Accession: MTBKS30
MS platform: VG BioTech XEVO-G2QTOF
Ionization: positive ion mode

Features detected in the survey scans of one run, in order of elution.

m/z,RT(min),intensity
531.155,3.55,5.1e2
209.152,3.55,7.8e2
198.120,3.55,7.6e2
145.049,3.55,4.9e2
668.244,3.55,8.9e2
207.104,3.55,5.4e2
627.160,3.55,9.6e2
164.038,3.55,6.1e2
330.127,3.55,4.2e2
216.123,3.56,4.7e2
330.137,3.56,7.7e2
173.132,3.56,1.0e3
293.105,3.56,4.7e2
595.171,3.56,1.1e3
181.049,3.56,5.9e2
237.190,3.56,4.3e2
209.156,3.57,6.0e2
319.083,3.57,4.3e2
627.171,3.57,9.5e2
164.042,3.57,8.2e2
470.227,3.57,6.7e2
369.116,3.57,4.9e2
330.133,3.57,1.3e3
636.245,3.57,6.6e2
709.195,3.57,4.7e2
293.101,3.58,5.0e2
177.056,3.58,4.4e2
625.175,3.58,6.5e2
470.236,3.59,6.7e2
241.160,3.59,9.4e2
173.134,3.59,4.4e2
369.120,3.59,7.7e2
209.117,3.60,6.0e2
504.264,3.60,6.0e2
525.189,3.60,5.2e2
781.245,3.60,5.6e2
359.169,3.60,4.3e2
241.164,3.60,9.2e2
235.097,3.60,1.1e3
760.306,3.60,5.6e2
419.169,3.60,1.0e3
418.162,3.60,4.4e2
209.153,3.61,9.1e2
217.086,3.61,5.7e2
266.111,3.61,5.1e2
403.161,3.61,4.5e2
330.112,3.61,8.1e2
155.105,3.61,6.5e2
533.257,3.61,4.2e2
606.274,3.62,8.7e2
173.059,3.62,8.4e2
271.073,3.62,8.0e2
409.124,3.62,5.4e2
463.152,3.62,4.4e2
265.153,3.62,4.3e2
289.082,3.62,1.2e3
533.262,3.62,4.2e2
369.136,3.62,5.9e2
225.148,3.63,8.5e2
133.101,3.63,5.1e2
191.143,3.63,1.1e3
158.960,3.63,9.4e2
158.002,3.63,4.5e2
830.294,3.63,4.8e2
402.156,3.63,5.7e2
169.122,3.63,4.9e2
648.208,3.64,5.2e2
688.260,3.64,5.7e2
648.220,3.64,5.6e2
209.156,3.64,5.7e2
373.069,3.67,6.1e2
588.268,3.67,5.4e2
622.258,3.67,4.8e2
649.222,3.67,5.1e2
624.285,3.67,1.4e3
391.080,3.67,1.1e3
251.138,3.67,1.0e3
370.125,3.67,4.6e2
667.218,3.68,1.1e3
307.129,3.68,8.4e2
240.160,3.68,7.6e2
235.176,3.68,5.3e2
181.085,3.68,4.3e2
624.278,3.68,1.3e3
183.137,3.68,7.7e2
668.235,3.68,7.1e2
621.265,3.69,5.2e2
588.260,3.69,5.1e2
694.224,3.69,5.9e2
625.177,3.69,5.1e2
181.121,3.69,4.6e2
434.200,3.70,4.3e2
110.019,3.70,5.1e2
432.263,3.71,4.6e2
387.200,3.71,1.2e3
588.272,3.71,5.1e2
636.264,3.72,5.0e2
606.277,3.72,4.6e2
225.147,3.72,8.9e2
515.231,3.72,4.3e2
425.159,3.72,7.8e2
492.187,3.72,6.2e2
147.117,3.72,5.9e2
625.289,3.72,5.4e2
515.223,3.72,4.9e2
705.243,3.72,5.6e2
391.077,3.72,5.5e2
432.257,3.73,8.6e2
243.178,3.73,5.6e2
208.140,3.73,5.1e2
169.121,3.73,5.0e2
666.220,3.73,6.7e2
665.202,3.73,6.6e2
227.167,3.73,4.2e2
391.082,3.74,6.7e2
223.132,3.74,8.5e2
177.126,3.74,4.8e2
195.138,3.74,8.1e2
387.207,3.74,7.7e2
209.119,3.74,7.0e2
630.195,3.74,6.2e2
213.076,3.75,8.9e2
613.169,3.75,5.1e2
158.002,3.75,4.8e2
355.105,3.75,4.4e2
622.268,3.75,4.8e2
706.230,3.75,4.5e2
624.283,3.75,7.6e2
706.239,3.75,5.0e2
517.133,3.75,6.4e2
668.233,3.75,4.2e2
638.250,3.76,4.8e2
916.246,3.76,4.2e2
549.254,3.76,7.2e2
636.254,3.76,6.1e2
225.148,3.76,6.3e2
369.115,3.76,4.5e2
474.257,3.76,5.0e2
135.116,3.76,4.5e2
163.057,3.76,7.5e2
435.148,3.76,7.1e2
705.226,3.76,7.0e2
401.155,3.76,5.9e2
441.258,3.76,5.2e2
620.242,3.76,4.8e2
427.141,3.77,6.2e2
449.111,3.77,9.7e2
435.159,3.77,6.9e2
441.252,3.77,6.9e2
933.260,3.77,6.2e2
355.100,3.77,4.5e2
107.085,3.77,4.2e2
296.105,3.77,7.1e2
619.233,3.77,6.5e2
527.237,3.77,6.1e2
789.374,3.77,5.7e2
495.189,3.77,4.3e2
145.049,3.77,1.2e3
689.295,3.77,5.1e2
223.061,3.77,5.0e2
435.138,3.77,4.8e2
265.092,3.78,1.3e3
417.167,3.78,8.7e2
619.244,3.78,7.7e2
233.139,3.78,6.2e2
622.267,3.78,5.6e2
365.134,3.78,4.8e2
215.129,3.78,4.5e2
603.267,3.78,4.4e2
127.038,3.78,9.3e2
133.048,3.78,7.6e2
174.075,3.78,5.7e2
517.134,3.78,5.4e2
620.249,3.78,5.4e2
97.028,3.78,1.0e3
85.028,3.78,6.8e2
577.272,3.78,4.9e2
245.139,3.78,4.5e2
163.059,3.78,9.8e2
241.071,3.78,9.6e2
209.116,3.78,5.8e2
789.388,3.78,4.9e2
434.148,3.78,1.1e3
395.191,3.78,1.0e3
179.070,3.78,9.3e2
527.232,3.78,7.3e2
689.287,3.78,6.1e2
197.081,3.78,5.9e2
115.038,3.78,5.1e2
448.103,3.79,1.0e3
449.106,3.79,8.5e2
191.143,3.79,6.6e2
638.250,3.79,6.5e2
148.047,3.79,4.7e2
427.146,3.79,9.3e2
463.150,3.79,8.0e2
612.315,3.79,4.3e2
435.147,3.79,6.5e2
133.050,3.79,6.1e2
277.091,3.79,6.1e2
590.197,3.79,5.4e2
223.056,3.79,4.8e2
576.269,3.79,1.2e3
135.115,3.80,6.4e2
339.107,3.80,6.3e2
590.181,3.80,4.8e2
369.114,3.80,4.6e2
463.151,3.80,8.6e2
401.165,3.80,4.4e2
449.112,3.81,6.5e2
650.223,3.81,5.2e2
219.152,3.81,5.4e2
582.339,3.81,5.0e2
440.241,3.81,5.0e2
582.325,3.81,8.1e2
177.054,3.81,7.9e2
448.098,3.81,5.8e2
207.065,3.81,1.4e3
482.190,3.81,6.2e2
417.168,3.81,4.3e2
1042.368,3.81,6.3e2
295.094,3.82,4.3e2
135.116,3.82,6.1e2
191.141,3.82,5.9e2
463.149,3.82,5.3e2
226.152,3.82,4.5e2
664.194,3.82,1.3e3
355.098,3.82,4.4e2
678.227,3.82,9.6e2
210.153,3.82,9.5e2
1044.395,3.82,4.9e2
314.140,3.82,4.8e2
137.095,3.83,1.1e3
285.127,3.83,5.0e2
1034.373,3.83,4.5e2
193.159,3.83,4.4e2
684.268,3.83,8.8e2
482.186,3.83,5.6e2
369.121,3.83,4.7e2
1043.416,3.83,4.5e2
151.111,3.84,8.5e2
631.215,3.84,5.7e2
511.193,3.84,4.4e2
1043.397,3.84,1.1e3
666.215,3.84,5.9e2
664.222,3.84,5.2e2
446.182,3.84,1.4e3
481.178,3.84,9.1e2
208.139,3.84,8.9e2
359.157,3.85,7.2e2
679.240,3.85,4.3e2
251.139,3.85,9.7e2
1006.380,3.85,5.4e2
654.247,3.85,5.2e2
432.259,3.85,6.5e2
654.258,3.85,4.8e2
158.961,3.85,6.5e2
369.189,3.85,5.6e2
652.213,3.85,4.3e2
387.200,3.85,1.3e3
684.260,3.85,7.2e2
980.390,3.86,8.0e2
1181.444,3.86,7.6e2
572.272,3.86,6.3e2
980.411,3.86,5.8e2
1006.366,3.86,5.8e2
413.214,3.86,4.6e2
179.143,3.86,4.5e2
1043.386,3.86,8.9e2
666.219,3.86,8.4e2
1094.393,3.86,1.2e3
1182.482,3.86,5.8e2
533.206,3.86,5.3e2
631.217,3.86,6.3e2
534.254,3.86,5.2e2
981.395,3.86,4.7e2
1113.446,3.87,5.6e2
777.251,3.87,5.4e2
1093.382,3.87,1.3e3
251.140,3.87,8.5e2
1181.485,3.87,5.7e2
1360.459,3.87,4.5e2
425.156,3.87,1.4e3
371.146,3.87,4.4e2
1113.433,3.87,4.3e2
594.285,3.87,8.7e2
533.198,3.87,5.3e2
652.221,3.87,1.4e3
594.270,3.87,7.5e2
1044.402,3.87,6.9e2
664.204,3.87,6.7e2
1094.414,3.87,6.6e2
604.254,3.87,4.5e2
387.206,3.88,9.9e2
777.240,3.88,6.9e2
664.195,3.88,5.2e2
1360.471,3.88,4.3e2
572.268,3.88,7.5e2
1038.416,3.88,5.2e2
649.153,3.88,5.5e2
1112.433,3.88,8.0e2
777.253,3.89,1.2e3
649.142,3.89,8.3e2
572.260,3.89,5.1e2
1296.442,3.89,1.2e3
251.139,3.89,7.4e2
1043.386,3.89,7.9e2
652.213,3.90,1.0e3
1042.369,3.90,5.1e2
1043.416,3.90,4.8e2
1296.399,3.90,9.2e2
387.198,3.90,8.9e2
1258.364,3.90,8.3e2
634.235,3.90,5.4e2
662.261,3.90,5.3e2
652.233,3.90,7.1e2
1037.420,3.90,4.8e2
1017.302,3.90,4.5e2
1126.401,3.90,1.2e3
968.354,3.90,7.1e2
1259.363,3.90,5.8e2
578.215,3.90,4.7e2
1017.332,3.91,7.8e2
1074.421,3.91,6.9e2
1274.367,3.91,5.0e2
606.264,3.91,4.8e2
1274.403,3.91,5.0e2
588.261,3.91,1.0e3
521.247,3.91,6.2e2
633.233,3.91,4.5e2
612.164,3.91,1.1e3
634.211,3.91,4.5e2
662.241,3.92,8.5e2
1099.466,3.92,5.7e2
477.191,3.92,1.4e3
225.168,3.92,6.0e2
578.200,3.92,4.4e2
465.102,3.92,1.0e3
429.168,3.92,7.0e2
182.079,3.92,5.9e2
225.165,3.92,5.5e2
251.137,3.92,8.9e2
158.960,3.92,8.2e2
371.201,3.92,9.5e2
588.269,3.93,9.9e2
606.274,3.93,8.3e2
594.281,3.93,1.2e3
1181.448,3.93,6.4e2
571.222,3.93,4.8e2
515.157,3.93,4.7e2
372.213,3.93,4.7e2
360.104,3.93,4.3e2
766.306,3.93,7.0e2
521.249,3.93,9.4e2
594.271,3.93,9.3e2
484.206,3.93,4.3e2
952.374,3.94,1.2e3
1180.460,3.94,1.2e3
627.175,3.94,1.1e3
588.264,3.94,1.0e3
768.311,3.94,7.1e2
1180.493,3.94,5.0e2
435.160,3.94,4.3e2
571.213,3.94,6.0e2
766.318,3.94,5.8e2
953.372,3.94,4.9e2
316.147,3.94,1.2e3
478.194,3.94,5.1e2
650.207,3.95,1.3e3
251.138,3.95,9.7e2
594.200,3.95,4.7e2
768.324,3.95,8.1e2
577.277,3.95,7.8e2
149.132,3.95,6.8e2
223.132,3.95,5.6e2
578.313,3.95,4.7e2
370.243,3.95,1.0e3
163.131,3.95,8.7e2
534.263,3.95,8.1e2
363.141,3.95,1.3e3
577.271,3.95,7.6e2
571.217,3.95,7.4e2
459.211,3.95,7.0e2
622.272,3.95,5.0e2
594.273,3.96,9.3e2
666.222,3.96,5.3e2
952.395,3.96,4.4e2
134.104,3.96,6.4e2
223.129,3.96,5.5e2
163.133,3.96,8.3e2
459.218,3.96,5.1e2
549.252,3.97,5.4e2
608.237,3.97,5.4e2
483.196,3.97,5.3e2
633.226,3.97,1.1e3
588.261,3.97,5.6e2
711.284,3.97,5.4e2
363.152,3.97,5.2e2
664.204,3.97,5.0e2
835.292,3.97,4.3e2
